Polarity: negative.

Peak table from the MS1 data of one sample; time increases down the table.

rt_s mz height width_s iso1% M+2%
1039 691.525 4.5e1 4 - -
1039 899.664 4.3e1 3 - -
1039 817.548 4.2e1 4 - -
1039 1145.855 3.8e1 4 - -
1039 713.516 3.3e1 12 - -
1039 925.682 2.8e1 3 - -
1040 101.935 5.3e1 14 - -
1040 1225.901 4.4e1 9 91 -
1040 705.478 3.3e1 3 - -
1040 615.447 2.8e1 7 - -
1040 1086.836 2.2e1 3 - -
1040 926.225 1.9e1 4 - -
1040 1070.779 1.9e1 6 - -
1040 1011.820 3.6e1 5 - -
1040 1022.798 2.6e1 7 - -
1040 995.797 2.5e1 4 - -
1041 1161.864 6.0e1 5 - -
1041 481.337 4.6e1 11 - -
1041 993.777 4.0e1 8 - -
1041 923.710 3.7e1 8 - -
1041 964.775 3.5e1 5 - -
1041 727.513 2.8e1 6 - -
1041 701.510 2.8e1 3 - -
1041 707.473 2.3e1 5 - -
1041 769.461 5.9e1 6 - -
1041 888.666 5.1e1 2 - -
1041 485.290 5.0e1 20 - -
1041 199.854 4.5e1 13 - -
1041 807.629 3.9e1 4 - -
1041 1339.012 3.4e1 6 - -
1041 1141.828 3.4e1 7 - -
1041 1155.850 3.0e1 5 - -
1041 1065.808 2.7e1 3 - -
1041 114.937 2.6e1 13 - -
1041 102.937 2.1e1 6 - -
1041 914.686 1.5e1 6 - -
1042 1159.862 3.5e1 4 - -
1042 1144.863 3.3e1 7 - -
1042 623.470 2.2e1 5 - -
1042 1197.899 5.2e1 9 - -
1042 1117.857 4.9e1 4 - -
1042 1162.899 4.8e1 5 - -
1042 1210.877 4.6e1 9 - -
1042 725.545 4.5e1 9 63 -
1042 1132.851 4.5e1 13 - -
1042 1295.932 4.3e1 11 - -
1042 438.353 3.5e1 5 - -
1042 1078.819 3.4e1 4 - -
1042 1152.856 3.3e1 6 - -
1042 1309.912 2.7e1 6 - -
1042 1238.893 1.9e1 5 - -
1043 1209.896 5.5e1 10 - -
1043 1297.929 4.0e1 4 - -
1043 1179.874 3.0e1 6 - -
1043 1282.929 2.8e1 12 - -
1043 1439.999 1.6e1 6 - -
1043 700.490 4.9e1 7 - -
1043 985.797 4.8e1 4 - -
1043 847.625 4.7e1 7 - -
1043 1239.907 4.4e1 3 - -
1043 1175.892 3.3e1 9 - -
1044 1034.765 5.8e1 6 - -
1044 909.720 5.8e1 6 - -
1044 968.810 5.3e1 5 - -
1044 144.925 3.7e1 6 - -
1044 1353.033 3.4e1 4 - -
1044 1269.913 3.3e1 5 - -
1044 453.354 3.3e1 6 - -
1044 1241.912 2.7e1 8 - -
1044 1311.956 2.1e1 5 - -
1044 1137.852 5.7e1 12 - -
1044 1013.802 4.7e1 8 70 -
1044 1281.943 3.7e1 13 - -
1044 1296.917 3.5e1 9 - -
1044 900.690 3.1e1 7 - -
1044 937.712 2.8e1 4 - -
1044 577.451 2.6e1 3 - -
1044 201.858 2.5e1 6 - -
1044 1254.916 2.4e1 3 - -
1044 1237.895 2.2e1 8 - -
1044 882.709 2.2e1 4 - -
1044 1087.814 1.9e1 4 - -
1045 1150.873 6.5e1 9 - -
1045 1129.853 6.5e1 22 - -
1045 917.683 5.8e1 11 - -
1045 998.804 5.6e1 10 - -
1045 1212.905 5.5e1 13 - -
1045 655.488 5.4e1 11 - -
1045 1145.846 4.0e1 13 - -
1045 1064.797 3.7e1 3 - -
1045 925.230 3.3e1 21 - -
1045 1139.845 2.9e1 5 - -
1045 1005.767 2.9e1 5 - -
1045 136.896 2.6e1 11 - -
1045 764.574 2.5e1 5 - -
1045 585.397 3.8e1 6 - -
1045 830.618 3.6e1 7 - -
1045 978.773 3.5e1 8 - -
1045 1038.739 2.4e1 6 - -
1046 1118.869 4.6e1 4 - -
1046 859.606 4.4e1 4 - -
1046 686.506 3.5e1 3 - -
1046 643.431 3.4e1 5 - -
1046 773.603 3.2e1 3 - -
1046 1100.838 3.1e1 5 - -
1046 920.703 2.7e1 3 - -
1046 986.789 2.5e1 3 - -
1046 201.862 2.0e1 4 - -
1046 952.789 4.9e1 7 - -
1046 1175.870 3.1e1 5 - -
1046 982.776 2.8e1 7 - -
1046 914.702 2.0e1 5 - -
1047 1227.912 3.4e1 3 - -
1047 529.450 2.0e1 3 - -
1047 263.168 1.9e1 9 - -
1047 1240.920 5.0e1 5 - -
1047 964.798 4.1e1 3 - -
1047 1132.867 3.9e1 6 - -
1047 528.460 2.8e1 3 - -
1047 1189.857 2.3e1 7 - -
1047 409.285 1.9e1 3 - -
1048 1339.004 4.5e1 5 - -
1048 985.785 4.1e1 5 - -
1048 1035.790 3.9e1 4 - -
1048 395.268 3.4e1 8 - -
1048 1019.774 2.5e1 4 - -
1048 997.793 6.2e1 16 - -
1048 1150.849 5.0e1 7 - -
1048 655.503 4.0e1 7 - -
1048 700.507 3.9e1 4 - -
1048 1437.997 1.7e1 4 - -
1049 467.346 4.6e1 4 - -
1049 1001.798 3.6e1 5 - -
1049 571.399 2.8e1 3 - -
1049 917.677 5.9e1 3 - -
1049 1048.798 5.5e1 5 - -
1049 1162.898 5.5e1 5 - -
1049 919.690 4.6e1 19 - -
1049 759.613 3.5e1 4 - -
1049 1111.814 2.8e1 5 - -
1049 881.720 2.2e1 6 - -
1049 925.238 2.2e1 9 - -
1049 1043.807 1.9e1 4 - -
1050 889.674 5.5e1 16 - -
1050 1179.852 5.1e1 6 - -
1050 1118.841 5.0e1 7 - -
1050 199.856 4.5e1 10 - -
1050 977.769 4.0e1 9 - -
1050 1138.876 3.6e1 7 - -
1050 1155.844 3.2e1 3 94 -
1050 686.490 3.2e1 4 - -
1050 1177.868 3.1e1 4 - -
1050 1353.978 2.5e1 7 - -
1050 945.695 2.2e1 5 - -
1050 1057.772 2.2e1 7 - -
1050 437.338 5.8e1 6 - -
1050 1180.877 4.1e1 9 - -
1050 1283.951 2.5e1 5 - -
1051 1129.845 6.4e1 12 75 -
1051 1241.924 3.1e1 7 - -
1051 1075.798 1.7e1 5 - -
1051 954.741 1.6e1 4 - -
1051 1093.864 5.2e1 3 - -
1051 1267.928 4.6e1 19 - -
1051 1051.798 2.6e1 8 - -
1051 760.618 2.5e1 7 - -
1051 818.596 2.3e1 4 - -
1052 903.681 4.4e1 7 - -
1052 831.615 4.1e1 3 - -
1052 1063.797 4.0e1 5 - -
1052 1253.904 3.4e1 3 - -
1052 1139.864 3.0e1 5 - -
1052 994.783 2.6e1 5 - -
1052 1158.831 2.3e1 5 - -
1052 806.629 5.5e1 8 - -
1052 711.513 5.2e1 3 - -
1052 1268.913 3.5e1 2 - -
1053 917.690 6.6e1 5 - -
1053 1048.780 5.6e1 6 - -
1053 1210.890 4.4e1 2 116 -
1053 846.604 4.2e1 6 - -
1053 527.453 2.7e1 5 - -
1053 783.428 2.0e1 4 - -
1053 1035.783 3.5e1 3 - -
1053 453.339 3.0e1 5 - -
1053 1295.919 2.9e1 6 - -
1053 1165.853 2.3e1 6 - -
1053 1224.909 2.2e1 7 - -
1053 486.291 1.9e1 5 - -
1054 1195.872 5.6e1 16 93 -
1054 1064.796 3.7e1 5 - -
1054 1338.009 3.5e1 5 - -
1054 1142.861 3.1e1 5 - -
1054 931.655 2.7e1 6 - -
1054 899.676 4.3e1 5 - -
1054 1150.856 4.2e1 4 - -
1054 1050.778 3.4e1 3 - -
1054 1226.882 3.3e1 7 - -
1054 1199.922 3.2e1 4 - -
1054 1438.006 2.1e1 4 - -
1054 1171.848 2.1e1 2 - -
1055 909.722 3.7e1 9 - -
1055 1078.813 3.5e1 4 - -
1055 952.780 5.6e1 5 - -
1055 1130.870 5.0e1 5 - -
1055 831.604 3.0e1 4 - -
1055 920.688 2.3e1 4 - -
1055 777.555 1.8e1 4 - -
1056 1102.833 6.5e1 7 - -
1056 1054.731 3.9e1 5 - -
1056 1056.743 3.6e1 6 - -
1056 1009.785 2.3e1 4 - -
1056 123.906 5.2e1 7 - -
1056 212.839 5.2e1 4 - -
1056 130.934 4.9e1 6 - -
1056 763.583 4.7e1 7 - -
1056 1013.812 4.4e1 10 - -
1056 1128.832 4.1e1 5 - -
1056 219.868 4.0e1 4 - -
1056 292.805 3.5e1 3 - -
1057 1123.840 6.5e1 3 - -
1057 214.840 6.4e1 7 - -
1057 1055.775 3.8e1 6 - -
1057 125.905 3.5e1 8 - -
1057 1179.865 3.4e1 9 - -
1057 912.716 2.7e1 5 - -
1057 1058.767 2.6e1 5 - -
1057 1022.769 2.1e1 6 - -
1057 1225.895 4.7e1 5 - -
1057 467.355 3.0e1 6 - -
1057 132.929 2.7e1 7 - -
1057 1164.862 2.4e1 5 - -
1058 1011.801 5.4e1 4 - -
1058 1065.738 5.3e1 7 - -
1058 903.691 4.2e1 13 - -
1058 998.816 4.2e1 5 - -
1058 692.465 4.1e1 3 - -
1058 1180.851 2.9e1 5 - -
1058 1086.807 2.4e1 3 - -
1058 1297.962 2.2e1 4 - -
1058 325.184 2.2e1 7 - -
1058 1084.793 2.0e1 7 - -
1058 1127.835 5.4e1 17 - -
1058 437.352 5.4e1 3 - -
1058 998.798 5.0e1 8 - -
1058 993.784 4.5e1 9 - -
1058 899.663 4.1e1 7 - -
1058 1007.791 3.6e1 3 - -
1058 1116.835 3.1e1 8 - -
1058 1153.847 2.4e1 5 - -
1058 1028.779 1.8e1 4 - -
1059 452.336 6.2e1 9 - -
1059 1034.786 5.2e1 5 - -
1059 395.261 4.3e1 7 - -
1059 1079.788 3.2e1 4 - -
1059 655.518 3.2e1 4 - -
1059 952.783 6.5e1 8 - -
1059 485.289 5.7e1 8 - -
1059 711.515 5.3e1 11 - -
1059 1143.848 4.3e1 8 - -
1059 1038.743 3.2e1 8 - -
1059 714.526 3.0e1 5 - -
1059 978.760 2.9e1 7 - -
1059 1170.797 2.6e1 6 - -
1060 997.799 6.1e1 13 - -
1060 929.710 3.9e1 5 - -
1060 1339.004 3.3e1 6 - -
1060 910.751 3.1e1 8 - -
1060 831.620 3.0e1 5 - -
1060 1008.752 2.4e1 5 - -
1060 102.935 1.3e1 3 - -
1060 713.512 6.1e1 12 - -
1060 1163.868 5.9e1 14 - -
1060 1130.859 5.3e1 4 - -
1060 1093.832 4.5e1 3 - -
1060 759.611 4.5e1 3 - -
1060 919.687 3.9e1 3 - -
1060 1035.775 3.7e1 8 - -
1060 1066.744 3.5e1 6 - -
1060 1173.864 2.7e1 4 - -
1060 125.902 2.7e1 9 - -
1060 930.679 2.5e1 3 - -
1060 551.253 2.2e1 5 - -
1060 771.426 1.8e1 3 - -
1060 1263.886 1.7e1 5 - -
1061 1139.856 3.3e1 5 - -
1061 565.270 2.6e1 3 - -
1061 438.344 2.3e1 8 - -
1061 1114.837 2.2e1 4 - -
1061 985.794 5.6e1 12 - -
1061 899.678 5.2e1 3 - -
1061 1150.882 4.4e1 5 - -
1061 860.600 3.7e1 3 - -
1061 1055.751 3.5e1 5 - -
1061 725.517 2.7e1 4 - -
1061 945.689 2.3e1 4 - -
1061 1006.777 1.7e1 8 - -
1062 968.806 6.2e1 4 - -
1062 1117.840 5.8e1 6 - -
1062 1210.907 3.5e1 4 - -
1062 1099.828 3.4e1 5 - -
1062 730.553 3.4e1 4 - -
1062 1094.858 2.6e1 5 - -
1062 1282.966 2.5e1 5 - -
1062 808.632 2.2e1 5 - -
1062 806.630 6.4e1 10 - -
1062 889.676 6.2e1 5 - -
1062 1211.902 6.0e1 4 69 -
1062 781.608 5.1e1 7 - -
1062 763.570 4.5e1 4 - -
1062 1115.859 4.5e1 6 - -
1062 1128.836 4.4e1 6 - -
1062 1226.901 4.3e1 6 - -
1062 1240.916 3.8e1 7 - -
1062 904.682 2.2e1 8 - -
1062 1228.903 2.0e1 4 - -
1062 920.705 1.9e1 6 - -
1062 486.290 1.9e1 7 - -
1063 479.326 6.6e1 5 - -
1063 101.936 4.9e1 12 - -
1063 1268.924 3.7e1 6 - -
1063 730.543 3.2e1 7 - -
1063 846.637 3.1e1 7 - -
1063 1088.823 1.8e1 5 - -
1063 1295.931 4.4e1 6 - -
1063 1297.934 3.6e1 6 - -
1063 1061.787 2.8e1 12 - -
1063 933.669 2.5e1 5 - -
1064 1118.861 5.8e1 16 - -
1064 1064.802 5.2e1 6 - -
1064 1013.801 4.7e1 8 - -
1064 993.790 4.3e1 3 - -
1064 1145.866 4.1e1 5 - -
1064 986.812 3.7e1 7 - -
1064 1078.797 3.1e1 5 - -
1064 1353.014 2.6e1 5 - -
1064 1162.881 5.7e1 12 - -
1064 796.406 5.2e1 5 - -
1064 1155.840 3.4e1 4 - -
1064 1085.821 3.1e1 6 - -
1064 1051.745 2.8e1 5 - -
1064 1113.841 2.7e1 5 - -
1064 1221.801 1.9e1 6 - -
1065 813.416 5.2e1 5 - -
1065 1141.842 5.1e1 6 - -
1065 1142.862 4.2e1 6 - -
1065 735.458 3.6e1 4 - -
1065 780.404 3.3e1 5 - -
1065 782.436 3.1e1 5 - -
1065 1067.682 1.9e1 6 - -
1065 1102.847 6.3e1 4 - -
1065 964.788 6.0e1 4 - -
1065 1127.848 5.5e1 6 - -
1065 929.689 4.6e1 8 - -
1065 1296.964 2.8e1 5 - -
1066 1139.816 3.4e1 3 - -
1066 1008.784 2.5e1 3 - -
1066 1072.816 2.1e1 7 - -
1066 1211.878 5.9e1 3 - -
1066 1225.894 4.8e1 3 - -
1066 1267.928 4.4e1 9 - -
1067 872.662 5.7e1 4 - -
1067 1093.824 4.8e1 3 - -
1067 1130.842 4.4e1 3 - -
1067 953.758 3.9e1 3 - -
1070 117.936 6.0e1 4 - -
1071 260.870 5.1e1 3 - -
1072 459.755 4.5e1 5 - -
1072 511.711 2.4e1 4 - -
1073 410.765 4.8e1 3 - -
1073 135.902 3.0e1 2 - -
1073 187.865 6.0e1 3 - -
1073 289.798 4.1e1 7 - -
1073 252.835 3.4e1 6 - -
1073 138.910 3.1e1 7 - -
1074 208.837 3.8e1 5 - -
1074 146.887 2.8e1 9 - -
1074 548.666 2.7e1 4 - -
1074 253.839 6.4e1 4 - -
1074 644.636 4.7e1 9 - -
1074 172.868 4.2e1 3 - -
1074 648.603 3.6e1 5 - -
1074 115.922 3.4e1 10 - -
1074 562.687 3.4e1 4 - -
1074 354.769 2.3e1 4 - -
1074 451.712 2.0e1 4 - -
1075 135.907 3.9e1 3 - -
1075 129.882 3.8e1 4 - -
1075 740.570 3.7e1 7 - -
1075 529.709 3.6e1 7 - -
1075 765.586 2.9e1 4 - -
1075 299.831 2.6e1 3 - -
1075 528.697 2.2e1 6 - -
1075 759.577 6.5e1 12 - -
1075 761.563 5.2e1 5 - -
1075 362.789 4.7e1 5 - -
1075 843.521 3.9e1 6 - -
1075 612.700 3.6e1 3 - -
1075 515.693 3.0e1 3 - -
1075 182.900 2.8e1 7 - -
